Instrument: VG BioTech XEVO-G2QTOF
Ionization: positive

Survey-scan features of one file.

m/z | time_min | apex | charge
706.218 | 4.79 | 5.9e2 | -
652.217 | 4.80 | 1.1e3 | 1
633.231 | 4.80 | 5.4e2 | -
705.223 | 4.80 | 4.6e2 | -
633.209 | 4.80 | 5.4e2 | -
527.187 | 4.81 | 6.5e2 | -
251.139 | 4.81 | 4.6e2 | -
1162.476 | 4.81 | 4.5e2 | -
1186.554 | 4.81 | 4.4e2 | -
1186.533 | 4.81 | 5.0e2 | -
762.260 | 4.81 | 1.3e3 | -
1230.444 | 4.81 | 4.8e2 | -
620.260 | 4.82 | 6.0e2 | -
449.110 | 4.82 | 5.1e2 | -
836.286 | 4.82 | 4.3e2 | -
805.334 | 4.82 | 9.5e2 | -
527.200 | 4.82 | 5.1e2 | -
247.169 | 4.82 | 4.6e2 | -
664.252 | 4.82 | 1.4e3 | -
634.251 | 4.82 | 4.9e2 | -
806.325 | 4.82 | 8.1e2 | -
673.226 | 4.82 | 4.7e2 | -
648.290 | 4.83 | 5.3e2 | 1
247.171 | 4.83 | 5.0e2 | -
643.248 | 4.83 | 8.2e2 | 1
1339.414 | 4.83 | 6.5e2 | -
158.002 | 4.83 | 4.8e2 | -
693.219 | 4.83 | 1.1e3 | -
810.340 | 4.83 | 5.2e2 | 1
1380.431 | 4.83 | 4.3e2 | -
673.201 | 4.84 | 4.5e2 | -
1379.466 | 4.84 | 4.4e2 | 1
643.260 | 4.84 | 7.4e2 | -
467.245 | 4.84 | 5.9e2 | -
673.213 | 4.84 | 1.0e3 | -
693.230 | 4.85 | 1.2e3 | -
1379.427 | 4.85 | 5.2e2 | -
519.202 | 4.85 | 4.9e2 | -
834.302 | 4.85 | 6.3e2 | -
835.270 | 4.85 | 6.3e2 | -
567.213 | 4.85 | 5.9e2 | -
519.116 | 4.85 | 4.5e2 | -
663.236 | 4.85 | 7.9e2 | -
510.184 | 4.85 | 4.7e2 | -
632.226 | 4.85 | 5.2e2 | -
562.411 | 4.85 | 1.3e3 | -
810.339 | 4.85 | 4.2e2 | -
788.311 | 4.86 | 1.0e3 | -
693.233 | 4.86 | 7.0e2 | -
835.295 | 4.86 | 5.2e2 | -
1338.426 | 4.86 | 1.2e3 | -
761.251 | 4.86 | 8.6e2 | 1
181.122 | 4.86 | 4.6e2 | -
678.241 | 4.87 | 6.2e2 | -
1339.448 | 4.87 | 5.8e2 | -
835.315 | 4.87 | 4.7e2 | -
158.003 | 4.87 | 4.7e2 | -
565.219 | 4.87 | 6.7e2 | -
808.317 | 4.87 | 5.8e2 | -
1295.415 | 4.87 | 7.5e2 | -
1339.432 | 4.87 | 5.9e2 | -
495.168 | 4.87 | 6.1e2 | -
632.218 | 4.87 | 4.7e2 | -
632.208 | 4.88 | 7.1e2 | -
1208.361 | 4.88 | 9.8e2 | -
1296.407 | 4.88 | 8.0e2 | 1
501.218 | 4.88 | 6.1e2 | -
652.218 | 4.88 | 9.3e2 | -
527.189 | 4.89 | 1.2e3 | -
305.246 | 4.89 | 4.4e2 | -
1274.402 | 4.89 | 8.6e2 | -
1209.363 | 4.89 | 7.0e2 | -
779.235 | 4.89 | 4.7e2 | -
1186.543 | 4.89 | 1.1e3 | 1
1295.410 | 4.89 | 1.1e3 | -
779.260 | 4.89 | 1.1e3 | -
1187.534 | 4.89 | 6.7e2 | 1
673.257 | 4.89 | 4.5e2 | -
609.165 | 4.90 | 1.2e3 | -
1106.409 | 4.90 | 1.0e3 | -
632.205 | 4.90 | 7.3e2 | -
511.196 | 4.90 | 5.7e2 | -
484.200 | 4.90 | 5.3e2 | -
111.019 | 4.90 | 5.2e2 | -
678.232 | 4.90 | 4.2e2 | -
1106.394 | 4.90 | 6.8e2 | 1
1114.453 | 4.90 | 4.6e2 | -
483.201 | 4.91 | 1.3e3 | -
501.214 | 4.91 | 1.0e3 | -
656.170 | 4.91 | 1.0e3 | -
305.247 | 4.91 | 8.5e2 | 1
449.110 | 4.91 | 5.1e2 | -
527.205 | 4.91 | 5.2e2 | -
323.259 | 4.91 | 1.0e3 | -
522.213 | 4.91 | 5.0e2 | -
579.152 | 4.92 | 5.8e2 | 1
527.185 | 4.92 | 4.6e2 | -
689.241 | 4.92 | 4.4e2 | -
549.123 | 4.92 | 1.0e3 | -
539.338 | 4.92 | 5.6e2 | -
